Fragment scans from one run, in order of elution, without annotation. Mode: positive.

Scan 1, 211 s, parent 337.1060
peak_list <- data.frame(peak_mz = c(132.0803, 159.0900, 160.0573, 177.1143, 178.0960, 179.0542, 208.0567, 244.1658, 248.0780, 273.0771, 282.1284, 324.8263, 335.0772, 337.1055),
  intensity = c(10, 9, 11, 12, 11, 10, 14, 11, 11, 11, 13, 10, 12, 100))

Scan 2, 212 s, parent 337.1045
peak_list <- data.frame(peak_mz = c(127.0419, 128.0748, 185.0595, 200.0343, 215.1225, 216.1606, 264.0797, 308.1725, 318.1264, 318.6547, 323.8248, 332.1652, 335.1392, 337.1063),
  intensity = c(6, 6, 6, 6, 6, 7, 6, 7, 9, 7, 7, 7, 13, 100))

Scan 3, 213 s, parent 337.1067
peak_list <- data.frame(peak_mz = c(120.0829, 189.0551, 209.0819, 214.1429, 254.1450, 263.0040, 265.0691, 289.1181, 298.0388, 301.0683, 316.3578, 332.6501, 335.1495, 337.1019),
  intensity = c(10, 10, 12, 10, 14, 14, 14, 15, 13, 11, 13, 13, 14, 100))

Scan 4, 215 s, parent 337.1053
peak_list <- data.frame(peak_mz = c(86.1036, 120.0474, 132.0853, 162.0584, 162.0800, 202.0941, 236.0440, 267.8999, 293.1861, 313.1096, 318.1274, 327.1433, 335.1270, 337.1061),
  intensity = c(9, 10, 10, 9, 16, 15, 9, 10, 9, 12, 12, 9, 13, 100))

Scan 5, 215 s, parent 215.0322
peak_list <- data.frame(peak_mz = c(140.1087, 161.0610, 167.0236, 168.1398, 168.8352, 169.0967, 169.1190, 174.9880, 186.9204, 196.1340, 202.0054, 202.0498, 209.0589, 215.0291),
  intensity = c(5, 10, 6, 19, 6, 5, 5, 4, 5, 5, 4, 6, 5, 100))

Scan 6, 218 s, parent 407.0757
peak_list <- data.frame(peak_mz = c(157.0748, 197.0157, 215.0321, 216.0332, 217.0950, 233.0452, 259.1162, 264.1211, 307.1246, 371.2235, 383.0538, 398.4894, 405.1248, 405.1958),
  intensity = c(13, 11, 100, 17, 15, 13, 11, 12, 20, 13, 12, 13, 18, 18))

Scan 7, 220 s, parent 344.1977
peak_list <- data.frame(peak_mz = c(109.1015, 110.0608, 112.0496, 122.0972, 134.0966, 163.0754, 175.0132, 200.1803, 225.0921, 269.0752, 288.9465, 289.0502, 326.1693, 344.1956),
  intensity = c(7, 7, 6, 10, 9, 12, 7, 7, 6, 6, 7, 7, 7, 100))

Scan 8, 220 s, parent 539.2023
peak_list <- data.frame(peak_mz = c(133.0634, 200.0830, 243.0904, 244.0856, 308.0998, 323.0656, 326.1180, 337.1145, 359.1347, 377.1444, 378.1537, 494.2397, 507.5069, 539.2008),
  intensity = c(6, 6, 44, 8, 5, 6, 6, 9, 5, 100, 16, 6, 8, 42))

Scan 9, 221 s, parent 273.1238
peak_list <- data.frame(peak_mz = c(142.0647, 167.0732, 168.0993, 180.1037, 181.0893, 200.1374, 209.1110, 228.2844, 231.1128, 240.0585, 245.1246, 255.1143, 260.0692, 262.0906),
  intensity = c(11, 17, 10, 9, 15, 12, 33, 11, 9, 9, 9, 100, 8, 11))

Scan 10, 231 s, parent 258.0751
peak_list <- data.frame(peak_mz = c(130.9992, 145.1113, 149.0140, 149.0641, 166.9759, 167.0252, 182.9939, 185.0602, 187.0986, 202.9980, 221.0789, 223.0479, 244.0968, 258.0725),
  intensity = c(13, 11, 20, 11, 14, 10, 11, 9, 12, 9, 11, 16, 12, 100))

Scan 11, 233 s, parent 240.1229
peak_list <- data.frame(peak_mz = c(126.0556, 138.0600, 152.0724, 159.0251, 163.0797, 182.9943, 196.0002, 212.1002, 216.9801, 218.9751, 238.0456, 240.1261),
  intensity = c(24, 10, 5, 11, 6, 6, 13, 5, 5, 10, 7, 100))

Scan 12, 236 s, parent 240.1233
peak_list <- data.frame(peak_mz = c(107.0432, 125.0358, 126.0552, 131.9728, 134.9705, 144.0600, 155.0031, 173.0592, 194.0773, 195.0501, 195.1026, 209.0691, 227.0131, 240.1209),
  intensity = c(7, 10, 18, 7, 11, 8, 8, 6, 7, 5, 5, 6, 10, 100))

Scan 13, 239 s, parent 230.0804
peak_list <- data.frame(peak_mz = c(116.9827, 137.0164, 140.0586, 141.0999, 170.0834, 174.8588, 175.0436, 175.0852, 188.0488, 201.0593, 209.0617, 211.0762, 225.0336, 230.0816),
  intensity = c(8, 11, 10, 8, 8, 8, 7, 6, 6, 7, 17, 10, 7, 100))

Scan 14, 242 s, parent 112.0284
peak_list <- data.frame(peak_mz = c(75.0098, 84.0112, 84.1098, 90.0143, 93.0202, 97.0218, 99.0238, 112.0291),
  intensity = c(15, 12, 12, 23, 38, 4, 16, 100))

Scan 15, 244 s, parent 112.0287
peak_list <- data.frame(peak_mz = c(83.0821, 88.0161, 90.0333, 93.0186, 97.0092, 99.0196, 106.0318, 109.0189, 112.0265),
  intensity = c(5, 9, 10, 43, 9, 6, 26, 13, 100))

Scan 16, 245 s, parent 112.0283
peak_list <- data.frame(peak_mz = c(75.0399, 79.0168, 88.0024, 88.0213, 93.0228, 94.0384, 97.0216, 99.0201, 106.0265, 112.0288),
  intensity = c(5, 9, 10, 19, 40, 6, 9, 32, 8, 100))

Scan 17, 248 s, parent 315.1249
peak_list <- data.frame(peak_mz = c(105.0345, 127.0411, 149.0605, 150.0617, 197.0615, 207.0204, 224.9431, 239.0403, 248.0941, 259.0663, 273.0789, 278.0800, 295.1095, 313.1180),
  intensity = c(23, 14, 100, 16, 20, 21, 21, 28, 14, 17, 19, 15, 15, 34))

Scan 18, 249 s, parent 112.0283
peak_list <- data.frame(peak_mz = c(90.0209, 90.9456, 93.0204, 93.0910, 99.0206, 112.0282),
  intensity = c(18, 10, 14, 5, 32, 100))

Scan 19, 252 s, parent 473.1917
peak_list <- data.frame(peak_mz = c(213.1234, 248.0908, 249.0910, 404.8907, 471.0110, 471.2508, 471.4551),
  intensity = c(6, 100, 10, 13, 8, 4, 5))

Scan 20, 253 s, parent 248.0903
peak_list <- data.frame(peak_mz = c(115.0577, 120.0259, 133.1000, 144.0832, 179.0157, 184.0763, 188.9714, 189.0538, 201.1156, 202.0467, 205.0934, 211.1135, 213.0150, 248.0889),
  intensity = c(6, 10, 8, 6, 9, 10, 8, 7, 9, 10, 7, 8, 9, 100))

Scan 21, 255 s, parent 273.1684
peak_list <- data.frame(peak_mz = c(121.0804, 131.0528, 137.0938, 141.0721, 176.0759, 192.1070, 195.0292, 196.0973, 208.9712, 215.0835, 228.0987, 231.9881, 247.0605, 273.1687),
  intensity = c(8, 8, 8, 11, 10, 5, 8, 12, 8, 9, 6, 7, 13, 100))

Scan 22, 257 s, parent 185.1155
peak_list <- data.frame(peak_mz = c(85.0473, 97.9889, 112.0318, 116.9715, 124.0271, 142.9673, 155.1033, 156.0180, 163.1001, 185.1154),
  intensity = c(8, 8, 10, 5, 6, 5, 9, 10, 10, 100))

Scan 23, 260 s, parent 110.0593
peak_list <- data.frame(peak_mz = c(78.9212, 87.0044, 93.0032, 96.0099, 110.0586),
  intensity = c(8, 46, 16, 25, 100))

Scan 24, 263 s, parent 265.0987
peak_list <- data.frame(peak_mz = c(127.0374, 145.0748, 150.0904, 167.0635, 176.0268, 193.0703, 195.0213, 206.0863, 207.0877, 211.0034, 229.0764, 246.1148, 246.1461, 265.0948),
  intensity = c(10, 10, 10, 9, 10, 9, 10, 31, 12, 10, 9, 9, 13, 100))

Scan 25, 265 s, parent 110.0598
peak_list <- data.frame(peak_mz = c(87.0021, 95.0129, 96.0098, 98.0156, 99.0136, 105.0120, 110.0600),
  intensity = c(39, 6, 16, 12, 14, 12, 100))

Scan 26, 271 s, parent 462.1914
peak_list <- data.frame(peak_mz = c(110.0745, 130.0487, 137.0968, 155.1039, 162.0246, 177.0343, 179.0474, 187.0770, 207.0515, 230.1225, 289.0344, 306.0610, 333.1488, 462.1949),
  intensity = c(5, 8, 6, 6, 14, 38, 12, 8, 4, 7, 6, 5, 21, 100))

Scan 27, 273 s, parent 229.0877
peak_list <- data.frame(peak_mz = c(105.0359, 122.0827, 146.0228, 151.0013, 153.9851, 169.0783, 181.9493, 182.1166, 191.0457, 197.1206, 211.0789, 213.0521, 222.9570, 229.0858),
  intensity = c(16, 12, 16, 9, 11, 16, 10, 18, 20, 7, 12, 11, 9, 100))

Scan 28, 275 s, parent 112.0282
peak_list <- data.frame(peak_mz = c(77.0109, 89.0007, 91.0294, 93.0202, 99.0193, 106.0213, 112.0291),
  intensity = c(4, 6, 5, 30, 5, 5, 100))

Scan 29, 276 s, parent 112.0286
peak_list <- data.frame(peak_mz = c(79.0200, 84.0149, 93.0210, 99.0196, 102.0332, 103.0262, 106.0251, 112.0280),
  intensity = c(9, 15, 46, 16, 9, 8, 10, 100))

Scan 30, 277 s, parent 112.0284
peak_list <- data.frame(peak_mz = c(88.0087, 93.0215, 99.0193, 106.0064, 109.0159, 112.0291),
  intensity = c(5, 25, 22, 7, 6, 100))

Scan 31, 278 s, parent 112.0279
peak_list <- data.frame(peak_mz = c(88.9511, 93.0199, 98.0068, 99.0199, 102.0246, 106.0165, 108.9587, 112.0262),
  intensity = c(3, 72, 9, 17, 8, 3, 7, 100))

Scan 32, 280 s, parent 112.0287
peak_list <- data.frame(peak_mz = c(79.0205, 84.0118, 88.0243, 93.0204, 97.0282, 98.9909, 99.0195, 106.0270, 112.0284),
  intensity = c(5, 6, 5, 46, 5, 4, 8, 7, 100))

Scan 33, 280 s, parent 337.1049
peak_list <- data.frame(peak_mz = c(122.0969, 165.0203, 174.0923, 175.0790, 213.1158, 235.0426, 242.9489, 248.1454, 263.1950, 272.0678, 292.1448, 301.0285, 335.1494, 337.1061),
  intensity = c(6, 7, 9, 7, 9, 6, 11, 6, 8, 6, 8, 9, 9, 100))

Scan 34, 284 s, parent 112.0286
peak_list <- data.frame(peak_mz = c(88.0237, 93.0205, 94.0267, 106.0303, 112.0276),
  intensity = c(24, 72, 11, 13, 100))

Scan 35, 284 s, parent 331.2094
peak_list <- data.frame(peak_mz = c(89.0604, 106.0389, 149.0650, 164.9913, 184.0907, 185.1407, 188.0727, 238.0166, 253.0554, 273.1309, 284.0771, 289.0510, 329.1949, 331.2099),
  intensity = c(7, 5, 24, 4, 5, 7, 4, 5, 4, 6, 6, 4, 36, 100))

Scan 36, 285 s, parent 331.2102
peak_list <- data.frame(peak_mz = c(149.0603, 152.1057, 159.0905, 208.9671, 212.9694, 245.0582, 258.0937, 280.0584, 295.1563, 301.0910, 315.1219, 329.1252, 329.2036, 331.2114),
  intensity = c(61, 5, 10, 5, 6, 6, 10, 6, 6, 5, 8, 17, 24, 100))

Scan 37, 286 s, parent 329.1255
peak_list <- data.frame(peak_mz = c(105.0319, 130.0517, 149.0583, 184.0887, 184.9945, 191.0220, 253.0679, 257.0078, 272.1071, 283.0914, 297.1202, 311.1054, 317.1932, 329.1230),
  intensity = c(16, 15, 27, 26, 20, 18, 19, 16, 17, 25, 23, 21, 24, 100))

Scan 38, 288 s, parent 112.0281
peak_list <- data.frame(peak_mz = c(79.9955, 83.0475, 84.0166, 88.0200, 90.9466, 92.9517, 93.0202, 93.1164, 93.1316, 97.0232, 99.0213, 109.0339, 112.0278),
  intensity = c(6, 3, 11, 6, 3, 4, 15, 4, 3, 5, 6, 5, 100))

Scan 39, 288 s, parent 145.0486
peak_list <- data.frame(peak_mz = c(99.0336, 111.0211, 118.0619, 122.0222, 127.0417, 145.0490),
  intensity = c(14, 8, 4, 17, 16, 100))

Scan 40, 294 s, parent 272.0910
peak_list <- data.frame(peak_mz = c(82.0647, 147.0674, 167.0198, 181.0684, 184.0968, 189.0185, 196.0786, 198.0945, 200.0403, 209.0613, 226.0825, 228.0970, 244.0976, 272.0944),
  intensity = c(12, 14, 12, 22, 13, 13, 25, 62, 11, 13, 46, 17, 100, 24))

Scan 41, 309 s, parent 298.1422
peak_list <- data.frame(peak_mz = c(81.0748, 85.0650, 121.1007, 140.1426, 159.1164, 163.9704, 181.9786, 199.9897, 201.0697, 217.9965, 230.8735, 264.8628, 278.1384, 296.1390),
  intensity = c(18, 21, 18, 26, 19, 23, 100, 83, 17, 17, 21, 17, 18, 50))

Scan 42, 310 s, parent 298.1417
peak_list <- data.frame(peak_mz = c(149.1353, 163.9664, 181.1026, 181.9802, 199.9893, 218.0097, 269.1227, 278.1259, 279.2048, 286.8868, 287.1356, 288.1351, 289.1340, 296.1384),
  intensity = c(38, 26, 24, 96, 100, 36, 21, 21, 22, 24, 28, 24, 22, 68))

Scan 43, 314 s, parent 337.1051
peak_list <- data.frame(peak_mz = c(126.0920, 135.0865, 137.0884, 163.9720, 192.1490, 193.0975, 217.1237, 227.0758, 231.1652, 233.2371, 258.1093, 326.1614, 335.2220, 337.1089),
  intensity = c(5, 12, 10, 6, 7, 8, 8, 11, 9, 5, 7, 9, 6, 100))

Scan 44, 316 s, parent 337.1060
peak_list <- data.frame(peak_mz = c(96.0795, 119.0869, 150.9873, 218.1353, 231.1366, 259.1862, 265.0672, 265.1658, 273.1077, 293.1878, 298.1469, 309.1825, 319.2377, 337.1065),
  intensity = c(8, 8, 7, 10, 12, 8, 11, 8, 8, 12, 8, 8, 9, 100))

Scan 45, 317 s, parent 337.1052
peak_list <- data.frame(peak_mz = c(130.0571, 131.0027, 133.0847, 174.0087, 183.1191, 194.0797, 199.9907, 238.0082, 276.0796, 278.9973, 299.2079, 323.1206, 335.1368, 337.1031),
  intensity = c(7, 12, 5, 7, 5, 5, 5, 5, 9, 5, 6, 6, 6, 100))

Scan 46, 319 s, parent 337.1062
peak_list <- data.frame(peak_mz = c(81.0621, 169.0170, 184.9121, 188.9974, 199.9864, 231.9883, 258.2022, 264.2641, 290.1096, 299.2349, 317.2177, 318.1200, 337.1083),
  intensity = c(12, 7, 7, 11, 6, 11, 9, 11, 7, 7, 6, 8, 100))

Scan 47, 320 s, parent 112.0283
peak_list <- data.frame(peak_mz = c(88.0214, 93.0201, 99.5078, 99.5247, 106.5306, 108.5196, 108.5342, 112.0289),
  intensity = c(10, 67, 14, 11, 7, 12, 8, 100))

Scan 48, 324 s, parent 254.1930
peak_list <- data.frame(peak_mz = c(82.0640, 110.0620, 146.0983, 179.1132, 191.0246, 194.0939, 208.1058, 209.1261, 224.1441, 225.1514, 236.1290, 239.1695, 250.0829, 254.1940),
  intensity = c(8, 8, 6, 6, 5, 7, 7, 6, 19, 12, 12, 8, 6, 100))

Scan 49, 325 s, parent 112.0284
peak_list <- data.frame(peak_mz = c(84.0176, 93.0200, 94.0182, 99.0216, 102.0364, 106.0195, 112.0285),
  intensity = c(17, 61, 8, 18, 17, 14, 100))

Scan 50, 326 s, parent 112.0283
peak_list <- data.frame(peak_mz = c(75.0093, 81.0087, 90.0125, 93.0212, 96.0436, 99.0172, 112.0283),
  intensity = c(5, 2, 3, 18, 6, 5, 100))

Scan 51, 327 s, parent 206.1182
peak_list <- data.frame(peak_mz = c(128.0527, 134.0154, 146.0937, 147.0961, 159.0753, 171.0287, 173.0834, 206.1157),
  intensity = c(11, 7, 35, 9, 13, 16, 5, 100))

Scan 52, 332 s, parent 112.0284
peak_list <- data.frame(peak_mz = c(88.0095, 90.0119, 93.0200, 97.0269, 99.0205, 100.0151, 112.0280),
  intensity = c(8, 8, 41, 6, 27, 9, 100))

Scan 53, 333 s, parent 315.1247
peak_list <- data.frame(peak_mz = c(98.9767, 104.1066, 147.9002, 149.0598, 159.1213, 222.0352, 224.9439, 227.1078, 239.0521, 241.9521, 261.0523, 277.1301, 281.0821, 288.0408),
  intensity = c(14, 15, 17, 100, 15, 14, 18, 9, 10, 12, 9, 17, 18, 13))

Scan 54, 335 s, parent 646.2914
peak_list <- data.frame(peak_mz = c(500.2079, 518.2299, 536.2351, 537.2361, 554.2458, 555.2491, 556.2545, 572.2581, 573.2545),
  intensity = c(12, 11, 13, 5, 100, 35, 18, 31, 4))

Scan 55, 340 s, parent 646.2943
peak_list <- data.frame(peak_mz = c(500.2154, 518.2280, 536.2381, 554.2458, 555.2512, 556.2446, 572.2601, 646.2974),
  intensity = c(7, 5, 10, 100, 27, 15, 15, 8))

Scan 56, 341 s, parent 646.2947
peak_list <- data.frame(peak_mz = c(500.2123, 518.2223, 536.2328, 554.2455, 555.2430, 556.2488, 572.2632, 646.2940),
  intensity = c(7, 7, 6, 100, 25, 11, 12, 4))

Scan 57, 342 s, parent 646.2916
peak_list <- data.frame(peak_mz = c(518.2244, 536.2369, 554.2454, 555.2474, 556.2518, 572.2554, 646.2927),
  intensity = c(6, 10, 100, 26, 7, 16, 5))

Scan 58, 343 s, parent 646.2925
peak_list <- data.frame(peak_mz = c(500.2164, 519.2297, 536.2353, 537.2450, 554.2446, 555.2485, 556.2437, 572.2549, 646.2981),
  intensity = c(4, 5, 12, 7, 100, 33, 9, 9, 5))

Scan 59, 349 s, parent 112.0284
peak_list <- data.frame(peak_mz = c(88.0724, 90.0159, 93.0215, 93.0635, 97.0034, 97.0273, 99.0205, 106.0281, 112.0288),
  intensity = c(5, 5, 36, 2, 4, 5, 7, 3, 100))

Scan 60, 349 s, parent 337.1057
peak_list <- data.frame(peak_mz = c(123.0800, 141.1261, 149.0137, 161.0625, 163.9692, 213.1231, 263.9772, 275.1672, 289.2041, 292.1603, 299.2452, 317.1372, 335.1530, 337.1035),
  intensity = c(10, 8, 8, 9, 7, 8, 7, 8, 8, 8, 10, 7, 10, 100))

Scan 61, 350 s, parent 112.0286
peak_list <- data.frame(peak_mz = c(84.0138, 88.0223, 93.0193, 99.0185, 109.0335, 110.0139, 112.0288),
  intensity = c(3, 5, 27, 25, 5, 6, 100))

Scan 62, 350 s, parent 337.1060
peak_list <- data.frame(peak_mz = c(131.0037, 131.0821, 134.9739, 175.1140, 185.0229, 225.1764, 263.0101, 281.0186, 297.0108, 299.2433, 303.1470, 311.2088, 335.1955, 337.1054),
  intensity = c(10, 11, 8, 6, 7, 7, 9, 11, 9, 7, 11, 9, 12, 100))

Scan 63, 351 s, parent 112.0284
peak_list <- data.frame(peak_mz = c(88.0254, 90.9519, 93.0205, 99.0152, 112.0279),
  intensity = c(7, 8, 47, 14, 100))

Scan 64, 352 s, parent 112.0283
peak_list <- data.frame(peak_mz = c(84.0144, 88.0057, 89.0018, 90.0113, 93.0082, 93.0188, 98.0063, 99.0208, 101.0295, 112.0279),
  intensity = c(4, 4, 4, 4, 4, 4, 4, 10, 6, 100))

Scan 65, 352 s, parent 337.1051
peak_list <- data.frame(peak_mz = c(151.1003, 167.0421, 169.0208, 174.0713, 177.0093, 191.0520, 192.0535, 195.1283, 198.9939, 263.0058, 271.9828, 298.1248, 335.2962, 337.1063),
  intensity = c(6, 6, 13, 6, 8, 7, 6, 8, 8, 18, 9, 8, 9, 100))

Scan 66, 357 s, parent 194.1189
peak_list <- data.frame(peak_mz = c(116.9551, 120.0441, 131.0011, 131.0835, 133.0822, 135.0435, 138.0225, 138.0594, 149.0087, 151.0954, 161.0738, 176.1073, 178.1251, 194.1215),
  intensity = c(5, 15, 7, 6, 7, 5, 6, 12, 5, 6, 14, 9, 5, 100))

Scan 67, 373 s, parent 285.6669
peak_list <- data.frame(peak_mz = c(135.1186, 196.0996, 199.1044, 205.1010, 211.1541, 215.0517, 215.1242, 224.1239, 233.1349, 245.1402, 263.1561, 272.1569, 274.1577, 283.1597),
  intensity = c(39, 49, 36, 36, 40, 37, 52, 58, 100, 47, 46, 87, 54, 44))

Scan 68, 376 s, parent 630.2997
peak_list <- data.frame(peak_mz = c(502.2303, 503.2372, 506.2213, 520.2455, 521.2438, 538.2507, 539.2518, 540.2527, 556.2633, 557.2691, 630.2968),
  intensity = c(19, 9, 6, 23, 7, 100, 16, 10, 24, 11, 16))

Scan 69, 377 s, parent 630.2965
peak_list <- data.frame(peak_mz = c(167.0262, 502.2284, 503.2321, 520.2487, 521.2473, 538.2537, 539.2529, 540.2449, 541.2629, 556.2565, 557.2637, 558.2552, 630.2971),
  intensity = c(4, 9, 5, 12, 6, 100, 29, 7, 6, 32, 11, 4, 18))

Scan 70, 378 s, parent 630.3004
peak_list <- data.frame(peak_mz = c(86.0948, 259.1134, 502.2283, 520.2429, 520.7740, 524.2288, 536.2507, 538.1719, 538.2535, 539.2567, 540.2498, 556.2637, 557.2681, 630.2980),
  intensity = c(5, 5, 20, 20, 6, 5, 8, 7, 100, 26, 16, 36, 9, 22))

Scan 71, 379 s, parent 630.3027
peak_list <- data.frame(peak_mz = c(227.9841, 237.7314, 308.0880, 354.1528, 502.2265, 503.2296, 520.2352, 538.2521, 539.2475, 540.2602, 556.2618, 557.2581, 558.2570, 562.1035),
  intensity = c(4, 4, 4, 4, 19, 5, 14, 100, 17, 8, 18, 6, 6, 4))

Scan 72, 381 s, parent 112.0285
peak_list <- data.frame(peak_mz = c(75.0097, 93.0211, 94.0213, 97.0260, 97.9556, 98.0441, 99.0191, 112.0284),
  intensity = c(5, 21, 4, 8, 2, 2, 12, 100))

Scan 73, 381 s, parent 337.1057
peak_list <- data.frame(peak_mz = c(85.0198, 121.1011, 186.1054, 187.0284, 201.0243, 259.0191, 262.9951, 265.0722, 281.1583, 308.1599, 317.2179, 322.1494, 335.2260, 337.1050),
  intensity = c(7, 8, 7, 9, 7, 7, 10, 8, 7, 7, 7, 7, 14, 100))

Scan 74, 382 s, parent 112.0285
peak_list <- data.frame(peak_mz = c(75.0082, 79.0154, 80.0176, 81.0102, 84.0157, 88.0233, 90.0141, 93.0202, 97.0084, 97.0204, 99.0190, 102.0272, 103.0228, 112.0276),
  intensity = c(12, 4, 3, 3, 14, 6, 3, 37, 4, 4, 16, 4, 5, 100))

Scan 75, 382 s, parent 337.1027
peak_list <- data.frame(peak_mz = c(119.0846, 133.1005, 167.0227, 169.0219, 200.0704, 228.9343, 248.0854, 249.1770, 274.0609, 299.0176, 299.1628, 302.1905, 335.2204, 337.1024),
  intensity = c(13, 13, 8, 9, 19, 9, 9, 12, 9, 10, 13, 8, 19, 100))

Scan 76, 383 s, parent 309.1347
peak_list <- data.frame(peak_mz = c(84.0758, 109.0997, 167.0210, 223.0897, 223.1251, 225.0403, 232.9407, 263.0418, 275.1067, 277.0058, 281.1577, 287.1549, 307.3048, 309.1310),
  intensity = c(13, 12, 14, 9, 9, 8, 10, 8, 11, 9, 18, 10, 7, 100))

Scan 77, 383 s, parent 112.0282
peak_list <- data.frame(peak_mz = c(79.0186, 84.0143, 88.0230, 90.0049, 90.9407, 93.0205, 98.0055, 99.0201, 106.0268, 112.0291),
  intensity = c(2, 7, 3, 4, 4, 25, 3, 7, 3, 100))

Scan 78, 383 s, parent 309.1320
peak_list <- data.frame(peak_mz = c(97.1016, 149.0124, 177.0315, 205.0778, 229.9834, 237.0724, 238.9723, 257.0688, 259.0353, 267.9820, 287.1255, 287.1610, 294.2168, 309.1286),
  intensity = c(9, 7, 7, 9, 8, 9, 8, 16, 7, 8, 9, 10, 9, 100))

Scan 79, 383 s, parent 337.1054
peak_list <- data.frame(peak_mz = c(95.0824, 149.0124, 159.1200, 166.0895, 186.1344, 221.1524, 260.0609, 263.0038, 285.0739, 285.1001, 290.1340, 299.1669, 335.0671, 337.1031),
  intensity = c(9, 8, 8, 7, 7, 8, 8, 21, 7, 9, 9, 22, 7, 100))

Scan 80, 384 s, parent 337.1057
peak_list <- data.frame(peak_mz = c(131.0031, 169.0045, 187.1087, 202.1669, 207.0679, 207.2112, 222.9362, 256.0023, 257.1239, 258.9647, 263.0068, 290.1601, 317.2487, 337.1067),
  intensity = c(10, 14, 12, 11, 11, 12, 11, 14, 11, 11, 31, 17, 16, 100))

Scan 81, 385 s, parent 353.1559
peak_list <- data.frame(peak_mz = c(76.0397, 204.0028, 221.0971, 237.9870, 240.0375, 261.0297, 278.9672, 283.1642, 288.1505, 289.0026, 299.2069, 308.1115, 333.1323, 353.1586),
  intensity = c(6, 10, 10, 7, 6, 8, 6, 7, 7, 5, 5, 7, 6, 100))

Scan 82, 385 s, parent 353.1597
peak_list <- data.frame(peak_mz = c(131.0031, 145.1002, 149.0151, 165.0879, 167.0316, 197.0306, 251.9172, 259.0291, 276.9790, 290.0137, 305.9874, 307.2778, 347.0355, 353.1594),
  intensity = c(9, 9, 5, 5, 10, 7, 11, 22, 9, 8, 11, 6, 7, 100))

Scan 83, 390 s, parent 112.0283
peak_list <- data.frame(peak_mz = c(75.0137, 84.0175, 90.0143, 93.0203, 99.0070, 99.9463, 102.0271, 103.0266, 106.0342, 110.0173, 112.0283),
  intensity = c(7, 12, 20, 42, 11, 4, 4, 7, 14, 8, 100))

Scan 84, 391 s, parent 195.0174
peak_list <- data.frame(peak_mz = c(83.0795, 93.0194, 99.0202, 112.0276, 113.0267, 121.0327, 122.0574, 131.0024, 135.0495, 141.9994, 157.0792, 167.0252, 187.9984, 195.0206),
  intensity = c(19, 19, 28, 100, 22, 38, 24, 22, 16, 28, 25, 26, 18, 17))

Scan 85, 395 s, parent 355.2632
peak_list <- data.frame(peak_mz = c(125.0046, 147.1013, 162.0248, 193.0966, 233.9032, 237.1792, 263.0496, 264.0689, 276.0022, 280.9555, 290.0034, 293.0196, 338.2511, 355.2606),
  intensity = c(12, 11, 11, 11, 14, 11, 13, 10, 10, 11, 10, 11, 11, 100))

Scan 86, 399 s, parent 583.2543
peak_list <- data.frame(peak_mz = c(184.0728, 251.1198, 288.9991, 297.1202, 298.1353, 305.9546, 386.9485, 434.1775, 449.2327, 463.4044, 465.1910, 495.0274, 566.3262, 583.2528),
  intensity = c(40, 9, 10, 45, 10, 10, 9, 10, 8, 11, 8, 9, 15, 100))

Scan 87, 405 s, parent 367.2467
peak_list <- data.frame(peak_mz = c(169.0966, 182.1068, 184.9576, 209.1211, 272.0685, 274.1068, 293.0649, 314.9971, 323.1771, 326.1137, 365.0974, 365.1401, 365.2304, 367.2425),
  intensity = c(5, 7, 5, 6, 7, 7, 6, 6, 13, 6, 7, 21, 17, 100))

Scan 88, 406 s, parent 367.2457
peak_list <- data.frame(peak_mz = c(182.0764, 212.9729, 266.9402, 273.1440, 291.1873, 295.1873, 311.9707, 319.0481, 323.1839, 331.1597, 362.1855, 365.1419, 365.2278, 367.2441),
  intensity = c(13, 12, 12, 15, 13, 36, 15, 16, 12, 16, 12, 32, 20, 100))

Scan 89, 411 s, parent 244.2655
peak_list <- data.frame(peak_mz = c(94.0639, 109.1074, 133.9655, 150.9992, 159.0448, 159.1153, 193.1711, 201.0528, 207.0721, 212.0847, 231.0630, 239.0462, 244.2647),
  intensity = c(4, 15, 9, 7, 9, 5, 9, 6, 13, 9, 7, 5, 100))

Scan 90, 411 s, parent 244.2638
peak_list <- data.frame(peak_mz = c(85.0984, 131.0542, 149.0159, 169.0168, 189.0510, 192.0010, 193.0408, 198.9952, 199.0321, 205.0501, 206.1174, 208.8936, 226.1875, 244.2633),
  intensity = c(6, 14, 6, 3, 7, 4, 5, 4, 6, 5, 3, 4, 4, 100))

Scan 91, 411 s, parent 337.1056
peak_list <- data.frame(peak_mz = c(148.1100, 176.1049, 194.9736, 204.1021, 205.1336, 210.1091, 259.0726, 264.9177, 282.1805, 289.1909, 290.1870, 315.0796, 335.1974, 337.1038),
  intensity = c(12, 10, 6, 16, 9, 6, 8, 7, 6, 25, 7, 8, 23, 100))

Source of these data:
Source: Mus musculus
Instrument: Bruker impact HD (Q-TOF)
Time: embryonic day 17.5
Material: maternal liver
Study: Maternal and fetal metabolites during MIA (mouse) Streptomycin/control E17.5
